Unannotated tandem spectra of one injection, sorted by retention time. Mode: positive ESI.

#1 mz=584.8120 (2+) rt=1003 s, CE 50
143.0785|11;228.4177|100;584.8095|14

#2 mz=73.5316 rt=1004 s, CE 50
46.0984|11;56.0494|100;56.0575|28;57.0333|41

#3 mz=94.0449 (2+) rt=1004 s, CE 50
50.5158|6;59.5210|8;62.0237|81;71.0290|100;71.5295|8;73.5318|29;80.0345|7;82.0140|5;82.5369|33;94.0455|7

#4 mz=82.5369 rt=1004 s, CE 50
47.9415|100;77.8153|89

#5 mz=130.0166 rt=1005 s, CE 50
56.0494|3;84.0443|21;84.0806|100

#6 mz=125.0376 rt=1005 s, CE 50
42.9847|100;84.0112|98;102.0219|88

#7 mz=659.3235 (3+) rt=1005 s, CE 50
159.3848|58;200.7378|51;228.3768|69;228.4008|96;228.4323|100;228.4519|71;239.2666|53;278.2606|63;610.2523|58;854.0123|59

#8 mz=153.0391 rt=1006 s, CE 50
68.0164|13;70.9796|100;84.0112|97;84.0809|6;88.9901|75;102.0217|39;107.0004|12;112.0058|61;125.0372|13;130.0164|77

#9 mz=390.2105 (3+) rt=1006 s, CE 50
228.4031|100;228.4326|88;266.9913|62;733.1808|54

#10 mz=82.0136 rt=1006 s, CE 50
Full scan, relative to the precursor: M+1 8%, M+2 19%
49.6290|84;66.7237|100;69.7997|93;70.4188|98

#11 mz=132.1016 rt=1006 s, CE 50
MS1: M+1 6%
46.1072|100;48.8452|82;77.6598|88;96.5794|88;101.0734|93;124.8061|98

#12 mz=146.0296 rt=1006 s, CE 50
56.0493|55;57.0335|100;58.9949|46;66.9038|37;69.0325|34;100.0213|49;115.0758|38

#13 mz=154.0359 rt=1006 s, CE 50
82.6471|47;82.8038|40;108.0806|100;132.8396|45

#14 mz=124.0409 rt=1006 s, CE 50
41.9880|100;83.0147|96;101.0253|76;124.0389|61

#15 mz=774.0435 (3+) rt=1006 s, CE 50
190.6004|20;228.3987|36;228.4297|100;499.6112|18;973.8793|19;1819.9427|24

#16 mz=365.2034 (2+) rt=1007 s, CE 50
84.0809|16;93.7770|6;109.2847|5;127.0868|11;129.1021|8;228.4178|100;358.4049|5;360.5397|6;447.2278|12;523.7290|7

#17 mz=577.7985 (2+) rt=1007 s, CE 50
129.1020|100;134.7525|50;189.4991|52;201.2406|48;355.2572|55;401.5039|52;419.3442|52

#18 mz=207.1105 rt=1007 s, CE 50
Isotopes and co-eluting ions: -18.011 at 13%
47.5253|31;70.2554|39;84.0450|48;110.0713|100;130.5986|31;197.6894|33

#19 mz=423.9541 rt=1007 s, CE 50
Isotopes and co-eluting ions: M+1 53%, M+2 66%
67.6706|9;128.2963|11;199.4769|9;228.4240|100;240.9521|11

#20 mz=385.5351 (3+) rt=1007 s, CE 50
151.5367|14;214.1523|13;228.4240|100;296.3697|12;972.0301|17;980.8494|14

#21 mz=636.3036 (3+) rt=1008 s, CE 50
228.4212|100;241.2026|31;301.9094|33;501.9364|29;540.4290|34;1695.0712|32

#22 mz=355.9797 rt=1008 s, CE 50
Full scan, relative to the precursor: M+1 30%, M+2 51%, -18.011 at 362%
57.1200|24;106.3267|23;177.6235|20;209.6508|20;228.4167|100;345.5970|20

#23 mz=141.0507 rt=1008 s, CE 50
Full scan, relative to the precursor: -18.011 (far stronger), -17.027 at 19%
58.1696|77;71.7296|99;72.0804|100;85.6919|88;90.0037|88;110.7069|81

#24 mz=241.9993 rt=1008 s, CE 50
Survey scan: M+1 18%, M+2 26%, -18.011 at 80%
54.9094|46;74.8851|50;84.0808|100;86.0965|64;141.1026|49;190.9890|49;218.9846|71;225.1597|99

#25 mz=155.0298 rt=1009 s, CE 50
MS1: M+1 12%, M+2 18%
67.9983|47;68.9818|45;84.0808|46;86.0084|100;86.0960|86;105.9038|38;114.0031|53;132.0137|60

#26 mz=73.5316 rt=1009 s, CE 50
44.3183|15;46.0656|15;56.0494|100;56.0576|22;57.0336|43

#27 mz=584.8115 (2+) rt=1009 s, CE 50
228.4254|100;584.8173|20;746.8617|14

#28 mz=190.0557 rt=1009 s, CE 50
59.4134|99;92.6587|92;190.0551|100

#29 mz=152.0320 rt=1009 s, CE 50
68.9818|47;69.9826|89;82.0140|27;83.0143|93;86.9929|26;87.9934|68;101.0254|42;110.0086|18;111.0095|66;129.0199|100

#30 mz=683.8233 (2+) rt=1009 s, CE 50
145.6940|20;158.8039|20;228.3631|25;228.4243|100;228.5016|17;1205.5272|21;1344.4387|21

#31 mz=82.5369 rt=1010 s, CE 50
40.8290|96;41.2526|100;49.1756|89

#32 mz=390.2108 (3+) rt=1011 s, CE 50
228.4253|100;234.3069|33;392.7216|37;478.2706|29;627.4889|31

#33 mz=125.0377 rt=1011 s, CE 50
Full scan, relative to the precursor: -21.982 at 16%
50.0391|50;84.0113|96;102.0219|100

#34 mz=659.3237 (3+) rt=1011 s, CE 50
195.0248|9;228.4172|100;449.4370|8;863.9474|9

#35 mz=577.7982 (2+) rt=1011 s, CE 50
127.0860|70;127.1381|38;215.5803|32;228.4035|100;228.4345|86;236.2390|26;307.0102|29;517.6426|28

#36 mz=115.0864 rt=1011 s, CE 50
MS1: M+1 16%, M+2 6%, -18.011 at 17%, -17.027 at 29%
70.0650|100;115.0865|13

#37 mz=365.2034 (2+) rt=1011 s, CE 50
94.9699|65;112.4637|81;164.3205|100;300.7335|75

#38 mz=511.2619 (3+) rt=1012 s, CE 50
172.8461|12;180.8653|9;228.4240|100;1286.3333|9

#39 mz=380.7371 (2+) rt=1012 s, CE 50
84.0809|36;169.1773|16;169.1969|15;173.3923|14;228.4019|100;228.4345|82;436.9331|18

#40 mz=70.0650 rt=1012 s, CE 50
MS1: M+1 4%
68.0493|1;70.0650|100

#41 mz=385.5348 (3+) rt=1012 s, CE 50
127.0869|8;128.1334|7;129.1020|13;202.0613|7;228.4177|100;301.5631|6;389.7092|7;431.8003|8;878.2755|8;1140.3992|7

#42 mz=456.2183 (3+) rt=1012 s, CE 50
189.4329|15;228.4230|100;372.1277|16;738.9142|15;755.2200|14;1310.9829|17

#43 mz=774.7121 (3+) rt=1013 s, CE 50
186.1629|23;186.7215|23;193.0030|26;200.8953|24;214.6993|23;228.3883|47;228.4108|100;228.4737|33;727.2963|29;753.0502|39

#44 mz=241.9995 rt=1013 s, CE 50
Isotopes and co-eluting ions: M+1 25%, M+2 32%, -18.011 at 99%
84.0806|100;86.0963|82;112.0755|41;225.1593|98

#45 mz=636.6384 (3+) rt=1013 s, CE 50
228.4186|100;248.1790|20;1381.0081|25

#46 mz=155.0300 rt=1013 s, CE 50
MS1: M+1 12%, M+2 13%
67.9983|56;84.0799|48;86.0086|75;86.0964|100

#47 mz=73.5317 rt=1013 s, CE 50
43.5207|14;56.0493|100;56.0576|34;57.0334|66

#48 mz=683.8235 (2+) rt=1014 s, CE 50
192.8300|31;228.4265|100;277.0208|35;485.7493|68;611.7513|44

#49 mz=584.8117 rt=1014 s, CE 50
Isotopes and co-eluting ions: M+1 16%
70.0651|100;79.6729|15;84.0808|35;86.0602|24;94.6030|20;179.6525|15;228.4237|39

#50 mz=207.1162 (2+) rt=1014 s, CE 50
63.5790|13;66.5101|16;70.0650|22;74.0599|21;82.4744|15;93.9863|15;110.0712|61;228.4045|100;228.4366|52;252.2991|14

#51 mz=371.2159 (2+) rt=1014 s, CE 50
84.0807|100;100.7449|21;107.0292|20;110.0714|39;129.1018|26;137.5505|20;228.4099|45;262.3797|20;271.7033|19;291.9852|18

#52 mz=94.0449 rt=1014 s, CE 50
62.0203|14;62.0237|70;71.0290|100

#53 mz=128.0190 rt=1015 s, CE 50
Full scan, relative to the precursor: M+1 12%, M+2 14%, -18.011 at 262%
55.0542|22;70.0649|8;82.0650|100;100.0755|11

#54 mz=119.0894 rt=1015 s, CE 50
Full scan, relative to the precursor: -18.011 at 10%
48.5427|45;57.9752|37;72.0805|52;73.0841|100;81.7082|43;90.1404|44;102.3825|44

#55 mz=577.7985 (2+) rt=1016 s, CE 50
127.0867|28;129.1024|28;228.4167|100;280.8274|20;306.8182|22;347.7099|23;454.4161|21;637.3205|23;843.0754|24

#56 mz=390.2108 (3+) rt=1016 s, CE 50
165.8589|23;228.4260|100;262.6763|21;427.9782|29;477.7712|25;491.7561|23

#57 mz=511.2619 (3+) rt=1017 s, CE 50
160.6519|15;172.9024|16;189.1086|13;228.4030|100;228.4355|69;375.8250|15

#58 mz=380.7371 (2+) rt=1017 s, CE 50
84.0807|100;88.1922|21;89.0925|24;129.1019|31;129.8798|21;136.7672|22;228.4181|40;271.1356|24;616.9052|23

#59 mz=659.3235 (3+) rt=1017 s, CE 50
228.4176|100;310.7716|26;511.4922|21;701.9233|26

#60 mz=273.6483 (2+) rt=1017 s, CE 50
59.7365|36;70.0652|98;93.9723|35;110.0712|88;140.5176|36;156.0769|54;228.3611|34;228.4229|100

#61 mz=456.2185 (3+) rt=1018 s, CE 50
143.1178|24;228.4221|100;300.0111|17;429.9200|15;737.3898|16

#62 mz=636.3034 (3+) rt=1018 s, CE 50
228.4110|100;576.8117|14;675.3293|13;767.9163|14;1161.5446|12;1505.8331|16;1566.8617|16

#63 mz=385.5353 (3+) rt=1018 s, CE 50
133.5751|21;169.4406|21;228.4052|100;228.4364|36;432.0815|18;490.2691|20;547.5804|18;859.9017|22;865.8215|21;1145.8541|25

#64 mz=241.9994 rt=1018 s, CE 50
84.0807|90;86.0967|47;95.0373|37;141.1022|71;225.1601|100

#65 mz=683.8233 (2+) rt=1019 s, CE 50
143.0815|34;143.1178|46;171.0767|35;228.4164|100;476.7463|27;485.7459|92;517.7421|33;573.2881|49;910.2773|32;970.5000|29

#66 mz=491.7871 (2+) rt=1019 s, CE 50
115.8860|25;126.3009|21;228.4259|100;256.3992|21;284.2363|22;483.7704|25;597.6325|23;602.6520|26;633.7774|22;738.6052|23

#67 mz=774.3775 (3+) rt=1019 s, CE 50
210.8948|21;228.4176|100;247.3223|18;422.9047|19;753.0549|51;1225.5695|24

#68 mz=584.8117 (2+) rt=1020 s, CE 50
129.1026|43;143.9516|31;149.0218|34;163.5251|27;228.4140|75;584.8106|100

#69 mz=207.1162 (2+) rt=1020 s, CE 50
56.0493|26;62.6443|17;70.0651|44;70.2765|17;74.0601|31;110.0711|100;140.7176|18;163.4949|19;172.6395|19;228.4155|40

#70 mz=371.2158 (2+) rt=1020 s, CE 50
84.0807|42;84.7210|11;99.0157|12;110.0713|43;123.2626|11;123.9882|12;129.1024|29;220.7981|13;228.4176|100;438.9631|11

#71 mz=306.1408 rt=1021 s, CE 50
141.0170|8;141.0499|9;147.9820|7;152.0665|47;169.0952|18;178.0585|100;180.0614|23;235.1401|8;262.1523|8;280.1638|38

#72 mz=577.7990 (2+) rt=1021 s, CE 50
129.1024|45;142.0692|31;191.6432|30;228.4078|100;283.7837|32;429.8999|31;442.8849|34;662.4095|37

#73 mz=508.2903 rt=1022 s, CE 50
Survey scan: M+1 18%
58.0650|70;70.0652|21;168.0682|56;225.1266|100

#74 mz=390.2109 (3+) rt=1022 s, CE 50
166.5871|16;196.5741|17;228.4065|100;242.5443|17;349.1444|15;359.2767|15;478.2749|18

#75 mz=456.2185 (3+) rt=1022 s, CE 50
143.1183|45;190.7367|41;228.4291|100;390.2619|47;429.8112|53

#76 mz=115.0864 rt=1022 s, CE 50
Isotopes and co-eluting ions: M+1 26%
44.0045|5;57.9992|4;70.0650|100;115.0867|11

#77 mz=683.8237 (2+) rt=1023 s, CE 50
143.1174|19;195.0884|19;228.3976|46;228.4300|100;235.5611|16;485.7473|27;517.7511|16;524.2551|13;970.4851|16;1034.4727|17

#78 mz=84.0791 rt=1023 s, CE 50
41.9143|2;42.0338|2;56.0495|21;84.0806|100

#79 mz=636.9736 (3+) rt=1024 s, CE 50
166.8701|7;179.7163|7;206.9993|7;228.3956|23;228.4270|100;237.0039|6

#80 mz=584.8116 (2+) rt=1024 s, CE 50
193.5270|7;203.1496|7;228.4118|100;232.6677|8;453.6153|7;528.9428|9;584.8131|20;776.4711|9;979.1211|8

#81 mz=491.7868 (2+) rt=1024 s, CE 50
110.0711|100;138.7757|38;176.1170|50;228.4072|82;228.4337|74;369.2163|81;781.8535|37

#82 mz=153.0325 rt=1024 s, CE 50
72.5600|100

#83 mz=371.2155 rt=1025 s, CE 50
70.0647|27;84.0808|100;101.0798|29;110.0713|73;129.1015|31;197.0047|32

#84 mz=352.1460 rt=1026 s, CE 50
70.0650|28;86.8324|9;119.6464|9;152.8042|11;223.2661|9;228.4176|100

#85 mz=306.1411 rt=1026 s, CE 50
152.0675|21;169.0946|20;178.0586|100;233.9193|9;280.1618|11;298.8510|8

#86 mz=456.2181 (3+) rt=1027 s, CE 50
150.1730|14;228.3997|70;228.4328|100;477.0825|15;739.4063|17

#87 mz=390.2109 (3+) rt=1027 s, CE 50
146.4044|7;228.4065|100;228.4385|30;242.1440|7;267.9773|7;279.8815|6;661.5486|8

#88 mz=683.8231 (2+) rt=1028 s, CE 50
143.1182|37;228.4077|100;228.4368|77;485.7455|57;1121.1492|37

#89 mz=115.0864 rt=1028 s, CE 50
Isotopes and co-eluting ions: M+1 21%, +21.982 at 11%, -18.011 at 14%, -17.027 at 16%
70.0650|100;82.0619|4;94.0867|4;115.0867|8

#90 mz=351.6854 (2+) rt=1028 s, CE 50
86.0601|33;150.4653|31;182.0255|33;228.4256|100;231.3692|31;274.3086|35;339.9749|30

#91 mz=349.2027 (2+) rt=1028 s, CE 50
84.0808|51;84.1060|19;128.3335|19;129.1029|30;145.4559|19;228.4172|100;285.0943|22;454.5829|23;462.7977|21;653.8315|25

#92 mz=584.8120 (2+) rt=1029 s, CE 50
173.4147|24;179.6136|28;228.4012|82;228.4338|100;238.6428|26;377.9950|23;584.8190|40

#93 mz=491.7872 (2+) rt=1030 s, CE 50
104.5430|28;110.0716|100;176.1189|32;197.1281|55;228.4184|74;355.2217|43;369.2175|29;411.7629|57;491.7808|29;501.2266|30

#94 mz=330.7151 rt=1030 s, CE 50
70.0651|47;84.0806|100;97.8946|17;162.1131|14

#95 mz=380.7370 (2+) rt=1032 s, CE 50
84.0806|69;95.1342|13;129.1029|15;228.4045|100;228.4367|52;323.3401|16

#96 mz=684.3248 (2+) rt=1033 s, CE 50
228.4277|100;236.7802|37;323.4481|36;512.9464|47;776.5251|43;827.5968|44

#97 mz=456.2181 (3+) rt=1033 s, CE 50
161.9243|22;228.3983|29;228.4288|100;287.6266|19;371.4961|22;482.0070|21

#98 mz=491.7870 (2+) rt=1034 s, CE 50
110.0713|100;176.1176|45;197.1285|65;228.4116|87;258.0754|30;355.2200|32;369.2237|35;411.7657|74;483.2616|32;701.0460|36

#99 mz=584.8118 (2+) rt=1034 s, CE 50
129.0574|12;144.8955|13;228.4170|100;425.7787|14;429.0359|12;577.6254|14;584.8175|12;590.3536|11;784.8040|12;1023.1763|14

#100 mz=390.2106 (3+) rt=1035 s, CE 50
153.1435|17;187.0318|16;228.4262|100;336.0370|16;712.5493|19

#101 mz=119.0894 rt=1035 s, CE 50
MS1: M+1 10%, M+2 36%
48.0486|47;53.1329|43;65.2882|49;73.0839|100;79.5936|41;95.6003|44

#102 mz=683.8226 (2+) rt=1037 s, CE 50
228.4177|100;344.7533|11;501.6417|8;520.0182|11;740.8864|9;883.2015|8;998.5206|8

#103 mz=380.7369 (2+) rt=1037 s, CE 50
84.0807|88;93.6372|16;166.8295|18;193.8432|15;228.4179|100;367.9500|15;405.1420|15;498.3530|16

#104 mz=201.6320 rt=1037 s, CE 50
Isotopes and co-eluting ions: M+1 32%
60.0554|15;68.2867|11;70.0651|100;86.0956|12;195.4126|12

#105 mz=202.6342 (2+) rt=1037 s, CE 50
65.3252|19;65.4323|22;70.0649|23;84.0805|100;86.0963|43;118.8149|19;224.9104|22;228.4168|79;355.9015|21

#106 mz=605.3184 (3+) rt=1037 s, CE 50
151.6525|11;228.4090|100;228.4396|20;312.6314|10;1032.1807|12;1303.4012|11

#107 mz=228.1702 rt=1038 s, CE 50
70.0652|100;72.0806|71;179.1326|43;200.0473|41;211.1434|66

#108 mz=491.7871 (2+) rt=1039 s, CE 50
110.0711|77;119.5978|33;176.1155|31;197.1286|42;228.4261|100;369.2149|45;395.0284|35

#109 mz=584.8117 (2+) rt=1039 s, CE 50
228.4259|100;401.7201|17;408.8972|19;416.0637|17;763.9545|18

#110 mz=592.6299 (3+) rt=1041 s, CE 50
196.1755|17;228.4068|100;463.0312|20;1420.4187|19

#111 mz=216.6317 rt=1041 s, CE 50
70.0649|100;71.0684|28;72.0807|54;84.0808|46

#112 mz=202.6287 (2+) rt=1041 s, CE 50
50.2541|11;60.0558|13;69.2722|12;70.0651|36;84.0807|100;86.0966|25;89.6870|10;228.4076|25;228.4338|16;282.1997|11

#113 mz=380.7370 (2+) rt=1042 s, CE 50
82.6655|21;84.0805|100;112.0216|22;129.1013|28;130.0857|21;204.5006|22;210.8452|24;228.4172|83

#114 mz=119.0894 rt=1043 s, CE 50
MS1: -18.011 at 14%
57.2601|29;73.0841|100

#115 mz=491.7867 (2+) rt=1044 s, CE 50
110.0715|63;178.7456|52;180.8349|58;181.2996|54;200.0084|54;228.4134|100;592.6209|65

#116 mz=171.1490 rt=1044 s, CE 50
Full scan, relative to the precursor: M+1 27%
55.8711|50;63.7256|41;70.9499|47;72.0444|100;89.0706|45;162.7870|40

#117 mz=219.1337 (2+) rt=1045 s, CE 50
56.0495|28;58.5952|23;60.0444|71;72.0806|29;74.0601|83;84.0807|100;86.0965|74;141.7606|22;228.4058|31;228.4303|27

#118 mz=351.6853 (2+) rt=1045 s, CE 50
85.4095|29;86.0598|50;93.0036|31;121.1749|27;166.9431|24;228.4020|100;228.4344|86;260.7501|27

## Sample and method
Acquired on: Thermo Orbitrap Exploris 240
Sample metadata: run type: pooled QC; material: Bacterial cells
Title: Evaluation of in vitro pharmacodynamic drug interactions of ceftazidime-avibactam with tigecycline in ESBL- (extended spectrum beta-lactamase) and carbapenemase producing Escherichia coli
